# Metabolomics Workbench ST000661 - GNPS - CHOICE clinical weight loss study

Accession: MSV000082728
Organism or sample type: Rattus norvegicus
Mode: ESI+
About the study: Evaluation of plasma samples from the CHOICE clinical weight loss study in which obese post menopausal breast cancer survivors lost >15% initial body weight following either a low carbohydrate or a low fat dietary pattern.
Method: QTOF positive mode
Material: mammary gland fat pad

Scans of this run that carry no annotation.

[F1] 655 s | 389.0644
**+++ 50-100%** 195.0371
**++ 10-50%** 116.9696 / 371.0548
**+ 0-10%** 389.0663 / 134.9795 / 152.9895

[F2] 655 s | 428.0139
**+++ 50-100%** 165.0947
**++ 10-50%** 191.1138 / 191.1522 / 177.0939 / 151.0820 / 205.1317 / 387.1034 / 205.1229 / 163.1140 / 215.1446
**+ 0-10%** 189.1264

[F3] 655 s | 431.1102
**+++ 50-100%** 237.0837 / 195.0370
**++ 10-50%** 116.9699 / 165.0916
**+ 0-10%** 431.1121 / 166.0958 / 134.9796 / 177.0920

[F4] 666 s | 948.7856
**+++ 50-100%** 649.6047 / 648.6020
**++ 10-50%** 605.5406 / 604.5378 / 647.5926 / 603.5329 / 675.6213 / 937.8228 / 674.6140 / 633.5767 / 620.5677 / 621.5721 / 578.5233 / 948.7906 / 632.5717 / 615.5011
**+ 0-10%** 579.5254 / 577.5152 / 646.5860 / 651.6180 / 931.8644 / 619.5634 / 931.7816 / 650.6207 / 897.7460 / 601.5168 / 592.5395 / 634.5826 / 493.3868 / 660.5987 / 937.7394 / 689.6331 / 651.5334 / 673.6185 / 606.5505 / 631.5704

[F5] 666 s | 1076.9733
**+++ 50-100%** 1076.9777
**++ 10-50%** 551.5038 / 523.4720 / 547.4703 / 549.4844 / 803.7092 / 575.5007 / 577.5198
**+ 0-10%** 1059.9404 / 831.7369 / 521.4551 / 882.7518 / 775.6884 / 1029.8457 / 777.6981 / 605.5435 / 991.8520 / 579.5297 / 1041.8723 / 1016.8287 / 195.0372 / 785.6923 / 803.7460 / 991.8794 / 775.6616 / 519.4368 / 999.7955 / 603.5525 / 263.2332 / 1073.5215 / 313.2791 / 550.4974 / 493.4248 / 1059.0626 / 999.8483 / 605.5810

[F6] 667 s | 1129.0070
**+++ 50-100%** 1129.0092 / 855.7432 / 575.5034
**++ 10-50%** 829.7281 / 601.5184 / 577.5181 / 831.7427 / 573.4878 / 1111.9836 / 599.5042
**+ 0-10%** 603.5345 / 549.4878 / 857.7595 / 551.5029 / 883.7748 / 827.7118 / 547.4720 / 837.7346

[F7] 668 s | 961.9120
**+++ 50-100%** 662.6110 / 603.5300 / 647.5958 / 661.6069
**++ 10-50%** 604.5323 / 663.6210 / 664.6268 / 575.4998 / 649.6102 / 673.6043 / 660.6038 / 602.5262 / 645.5799 / 577.5139 / 944.8647 / 687.6262 / 659.5919
**+ 0-10%** 633.5735 / 617.5499 / 688.6288 / 574.4957 / 576.5002 / 689.6418 / 632.5620 / 690.6465 / 619.5660 / 605.5576 / 631.5581 / 601.5248 / 675.6295 / 578.5098 / 879.7476 / 634.5858 / 946.8214 / 263.2379 / 548.4670

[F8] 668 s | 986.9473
**+++ 50-100%** 689.6351 / 688.6315 / 969.8754 / 600.5061
**++ 10-50%** 601.5097 / 687.6255 / 599.5024
**+ 0-10%** 686.6169 / 602.5219 / 603.5229 / 951.8649 / 691.6510 / 690.6446 / 983.7847 / 263.2373 / 685.6115

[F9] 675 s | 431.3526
**+++ 50-100%** 237.0837 / 195.0361
**++ 10-50%** 166.0947 / 165.0912 / 116.9683 / 167.0968
**+ 0-10%** 206.1254 / 164.1157 / 192.1106 / 163.1126 / 167.0706 / 413.3687 / 178.0949 / 205.1210 / 403.3499 / 134.9786 / 177.0916 / 191.1069 / 179.1015 / 207.1279 / 220.1412 / 149.0962 / 150.1000 / 165.1185 / 193.1147 / 176.1154 / 221.1445 / 305.2390 / 164.0839 / 151.0764 / 234.1563 / 57.0749

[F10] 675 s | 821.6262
**+++ 50-100%** 821.6263
**++ 10-50%** 576.5073
**+ 0-10%** 548.4747 / 524.4744 / 547.4731 / 523.4715 / 575.5028 / 522.4573 / 521.4575 / 550.4891 / 565.3818 / 578.5204 / 520.4440 / 541.3839 / 603.5236 / 549.4875 / 604.5431 / 604.5254 / 819.0303 / 541.4077 / 543.4099

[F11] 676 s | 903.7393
**+++ 50-100%** 903.7440 / 604.5370
**++ 10-50%** 603.5334 / 602.5209 / 606.5505
**+ 0-10%** 605.5458 / 601.5170 / 886.7862 / 623.4995 / 621.4860

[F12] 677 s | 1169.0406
**+++ 50-100%** 1169.0421
**++ 10-50%** 895.7726 / 869.7555 / 601.5178
**+ 0-10%** 613.5172 / 577.5198 / 615.5340 / 575.5023 / 871.7753 / 603.5328 / 857.7614 / 589.5196 / 599.5052 / 881.7584 / 1152.0195 / 831.7434 / 587.5024 / 591.5364 / 617.5509 / 867.7483 / 605.5537 / 897.7867 / 883.7755 / 551.5027 / 339.2912 / 886.7938 / 855.7344 / 877.7593 / 851.7397 / 797.6890

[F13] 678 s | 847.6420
**+++ 50-100%** 847.6421
**++ 10-50%** 550.4908 / 602.5207
**+ 0-10%** 548.4777 / 576.5064 / 574.4916 / 549.4877 / 547.4708 / 575.5034 / 601.5164 / 573.4885 / 830.7323 / 662.6196 / 565.3892 / 567.4076 / 812.7202 / 604.5376 / 844.9651 / 573.5224 / 578.5159 / 263.2369 / 831.7451 / 247.1284

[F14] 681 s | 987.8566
**+++ 50-100%** 688.6328 / 690.6480 / 602.5229 / 601.5198 / 687.6296 / 689.6453
**++ 10-50%** 970.8895
**+ 0-10%** 984.7787 / 714.6459 / 952.8766 / 263.2376 / 576.5039 / 716.6633 / 604.5370 / 686.6152 / 425.4002 / 575.5035 / 574.4904

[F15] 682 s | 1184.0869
**+++ 50-100%** 884.7781 / 602.5225 / 601.5197
**++ 10-50%** 603.5345 / 604.5381 / 883.7744 / 882.7632 / 886.7938 / 1167.0334 / 605.5505 / 606.5525 / 910.7933 / 885.7922 / 881.7614 / 600.5057
**+ 0-10%** 599.5026 / 1180.2897 / 630.5541 / 866.7689 / 856.7474 / 909.7921 / 629.5530 / 575.5029 / 577.5182 / 576.5058 / 578.5223

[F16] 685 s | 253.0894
**+++ 50-100%** 195.0364 / 116.9692
**++ 10-50%** 59.0645
**+ 0-10%** 253.0900 / 134.9790 / 152.9894 / 114.9534 / 88.9378

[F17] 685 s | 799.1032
**+++ 50-100%** 411.0466 / 217.0183
**++ 10-50%** 605.0754
**+ 0-10%** 799.0956 / 587.0631 / 553.5142 / 524.4664 / 525.4778 / 523.4856 / 552.5034 / 393.0360

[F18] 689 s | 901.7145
**+++ 50-100%** 602.5237 / 604.5383 / 601.5189
**++ 10-50%** 603.5352 / 884.7764
**+ 0-10%** 600.5059 / 599.5019 / 575.5043 / 866.7686 / 898.9424

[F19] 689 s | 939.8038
**+++ 50-100%** 939.8120
**++ 10-50%** 903.7382 / 604.5450 / 603.5266 / 921.7497
**+ 0-10%** 851.6662 / 665.6372 / 606.5646 / 602.5199 / 666.6464 / 881.7607 / 601.5175 / 623.5009 / 936.7896 / 936.7615 / 59.0650 / 879.7413 / 553.5123 / 636.6007 / 605.5541 / 638.6112 / 799.6387 / 599.5024 / 580.5342 / 578.5182 / 637.6097 / 627.5278 / 770.6326 / 603.5645 / 857.7242 / 823.6277 / 664.6464 / 609.5798 / 59.0787 / 552.5023 / 921.7008

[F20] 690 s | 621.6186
**+++ 50-100%** 621.6182
**+ 0-10%** 195.0360 / 509.3814 / 339.2879 / 57.0752 / 179.0707 / 298.1587 / 603.5571 / 537.4200 / 85.1039 / 619.5248 / 603.5209 / 85.1141 / 183.2098 / 67.0552 / 113.1313 / 71.0874

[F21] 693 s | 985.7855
**+++ 50-100%** 967.8609 / 903.7390
**++ 10-50%** 688.6469 / 967.9122 / 687.6324 / 601.5111 / 602.5269 / 968.8569 / 599.4971 / 927.7399
**+ 0-10%** 967.7601 / 577.5161 / 953.7441 / 603.5518 / 840.6116 / 840.6525 / 685.6385 / 967.6807 / 604.5374 / 600.5095 / 903.7971 / 900.6954 / 839.6323 / 743.4985 / 688.6207 / 606.5584 / 579.5354 / 950.7928 / 686.5992 / 686.6362 / 622.4774

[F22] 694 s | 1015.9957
**+++ 50-100%** 716.6624 / 718.6776 / 602.5221
**++ 10-50%** 715.6595 / 717.6744 / 601.5179 / 604.5374 / 998.9188 / 603.5342 / 742.6774 / 714.6464 / 576.5052 / 630.5528
**+ 0-10%** 575.5032 / 688.6299 / 741.6752 / 713.6452 / 629.5485 / 1012.7191 / 687.6265 / 770.7096 / 690.6438 / 980.9071 / 993.8810 / 263.2363 / 547.4718 / 548.4743

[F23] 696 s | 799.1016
**+++ 50-100%** 411.0458 / 217.0177
**++ 10-50%** 605.0722 / 799.1019
**+ 0-10%** 587.0573 / 525.4777 / 524.4736 / 553.5076 / 552.5018 / 393.0383 / 523.4655 / 781.0816

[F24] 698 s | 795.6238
**+++ 50-100%** 795.6223
**++ 10-50%** 522.4591 / 578.5225 / 550.4896 / 496.4432 / 521.4542
**+ 0-10%** 495.4410 / 577.5170 / 549.4819 / 524.4764 / 523.4728 / 606.5513 / 494.4295 / 551.5068 / 493.4240 / 605.5661 / 498.4474 / 552.5149 / 184.0755 / 552.4982 / 654.5544 / 793.1204 / 497.4575 / 793.1830 / 777.6333 / 95.0876 / 601.5203

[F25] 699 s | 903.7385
**+++ 50-100%** 903.7438
**++ 10-50%** 604.5381 / 603.5339
**+ 0-10%** 602.5225 / 606.5515 / 601.5197 / 605.5467 / 886.7909 / 623.4994 / 900.8965 / 621.4867

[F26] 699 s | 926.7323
**+++ 50-100%** 926.7258 / 627.5350 / 629.5500
**++ 10-50%** 909.7878 / 601.5201 / 599.5018 / 603.5323 / 605.5472 / 653.5507 / 577.5187 / 903.7408 / 604.5372
**+ 0-10%** 625.5156 / 891.7725 / 626.5254 / 578.5252 / 579.5264 / 628.5352 / 923.8578 / 602.5202 / 339.2884 / 629.4767 / 575.4989

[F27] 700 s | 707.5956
**+++ 50-100%** 707.5980
**++ 10-50%** 165.0917 / 427.3581
**+ 0-10%** 445.3613 / 602.5209 / 441.3002 / 205.1211 / 409.3286 / 408.3184 / 407.3124 / 429.3746 / 177.0897 / 203.1064 / 410.3302 / 279.2292 / 609.4996 / 705.3399 / 555.5063 / 217.1235 / 149.0933 / 555.5159 / 151.0731 / 689.5756 / 601.5126 / 95.0881 / 231.1402 / 184.0753 / 690.5694 / 245.1521 / 345.2827 / 191.1081 / 595.4604 / 511.4466 / 205.1322 / 429.3976 / 423.2761

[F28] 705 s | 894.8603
**+++ 50-100%** 894.8566
**++ 10-50%** 597.4861 / 599.5032 / 877.7236
**+ 0-10%** 573.4866 / 614.6220 / 262.2519 / 547.4752 / 612.6078 / 264.2668 / 623.5002 / 859.7095 / 594.5537 / 614.4852 / 613.6245 / 601.5169 / 616.4899 / 579.5325 / 621.4787 / 877.8382 / 891.8976 / 549.4910 / 876.7104 / 337.2724 / 263.2393 / 621.6115 / 575.5016 / 261.2234 / 606.5518 / 700.4960 / 607.5448

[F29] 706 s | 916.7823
**+++ 50-100%** 601.5170 / 617.5440 / 599.5031
**++ 10-50%** 603.5316 / 881.7538 / 619.5638 / 59.0644 / 899.7675
**+ 0-10%** 619.5242 / 898.7725 / 615.4991 / 616.5379 / 263.2356 / 600.5107 / 899.8098 / 618.5136 / 856.7484 / 615.5359 / 602.5248 / 913.8917 / 589.5162 / 605.5377 / 616.4930 / 881.6962 / 858.7388 / 913.9331

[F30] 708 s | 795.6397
**+++ 50-100%** 522.4607 / 578.5225 / 496.4430 / 550.4919 / 521.4578
**++ 10-50%** 495.4397 / 577.5181 / 549.4869 / 524.4766 / 523.4708 / 606.5546 / 494.4248
**+ 0-10%** 552.5057 / 493.4220 / 497.4555 / 778.7037 / 184.0741 / 605.5488 / 654.5580 / 576.5053 / 265.2513 / 551.5038 / 793.1923 / 513.3912 / 498.4539 / 515.4053

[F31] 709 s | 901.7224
**+++ 50-100%** 602.5223 / 604.5370 / 601.5186
**++ 10-50%** 603.5338 / 884.7764
**+ 0-10%** 600.5060 / 599.5032 / 621.4858 / 866.7701

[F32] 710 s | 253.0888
**+++ 50-100%** 195.0368 / 116.9691
**++ 10-50%** 59.0648
**+ 0-10%** 134.9802 / 253.0898 / 152.9899 / 114.9543 / 88.9390

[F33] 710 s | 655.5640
**+++ 50-100%** 655.5688
**++ 10-50%** 165.0913 / 427.3547
**+ 0-10%** 177.0879 / 381.3082 / 205.1197 / 445.3887 / 205.1345 / 203.1070 / 189.1290 / 367.2124 / 139.0741

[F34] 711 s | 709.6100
**+++ 50-100%** 709.6136
**++ 10-50%** 427.3575 / 165.0924
**+ 0-10%** 445.3639 / 429.3685 / 203.1086 / 411.3459 / 604.5441 / 177.0917 / 413.3333 / 409.3252 / 410.3372 / 191.1070 / 205.1246 / 412.3583 / 151.0759 / 407.3116 / 557.5383 / 409.3570 / 443.3195 / 231.1375 / 411.3760 / 245.1579 / 217.1196 / 331.2532 / 431.3292 / 287.2043 / 277.2939 / 445.3321 / 428.3683 / 399.3283 / 219.1405 / 95.0875 / 165.1134 / 707.3461 / 679.5951

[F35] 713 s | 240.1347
**+++ 50-100%** 240.1357 / 127.0865
**++ 10-50%** 223.1174 / 85.0411 / 195.0328
**+ 0-10%** 198.0824 / 170.1331 / 155.0796 / 155.1200 / 112.1293 / 195.0496 / 116.9685

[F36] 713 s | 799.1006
**+++ 50-100%** 411.0466 / 217.0174
**++ 10-50%** 605.0717 / 799.1068 / 525.4781
**+ 0-10%** 553.5092 / 587.0616 / 524.4729 / 552.5029 / 393.0367 / 781.0711 / 604.0181

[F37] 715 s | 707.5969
**+++ 50-100%** 707.5980
**++ 10-50%** 427.3608 / 165.0916
**+ 0-10%** 445.3665 / 429.3737 / 410.3429 / 408.3403 / 441.2988 / 203.1091 / 205.1234 / 409.3313 / 245.1512 / 189.0941 / 705.3519 / 555.5209 / 602.5257 / 601.5192 / 177.0927 / 151.0788 / 279.2400 / 408.3128 / 407.3283 / 602.5084 / 425.3540 / 445.3856 / 184.0745 / 231.1490 / 217.1274 / 121.1046 / 303.2321 / 279.2258 / 441.3192 / 263.2412 / 135.1185 / 259.2042 / 247.1676

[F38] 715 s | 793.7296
**+++ 50-100%** 576.5067 / 520.4473 / 496.4451
**++ 10-50%** 495.4409 / 548.4756 / 519.4437 / 604.5340 / 494.4294 / 575.5054 / 493.4245 / 547.4688 / 522.4636
**+ 0-10%** 492.4098 / 578.5297 / 603.5246 / 791.2041 / 776.6852 / 521.4586 / 263.2380 / 711.5489 / 518.7953 / 550.4875 / 491.4189 / 495.3964 / 548.5209 / 197.0843 / 494.4683 / 550.5013 / 183.1788 / 520.3976

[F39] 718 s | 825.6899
**+++ 50-100%** 825.6937 / 552.5062
**++ 10-50%** 551.5038
**+ 0-10%** 524.4752 / 580.5338 / 523.4743 / 549.4877

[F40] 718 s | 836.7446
**+++ 50-100%** 563.5026 / 577.5158 / 537.4860
**++ 10-50%** 551.5014 / 549.4841 / 825.6863
**+ 0-10%** 591.5328 / 552.5062 / 538.4868 / 576.5051 / 565.5128 / 561.4879 / 184.0744 / 575.4978 / 562.4885 / 535.4703 / 265.2542 / 819.7273 / 536.4722 / 651.5403 / 523.4747 / 539.4918 / 777.5887 / 819.0418 / 562.5144 / 590.5438 / 225.2200 / 239.2376 / 539.5087
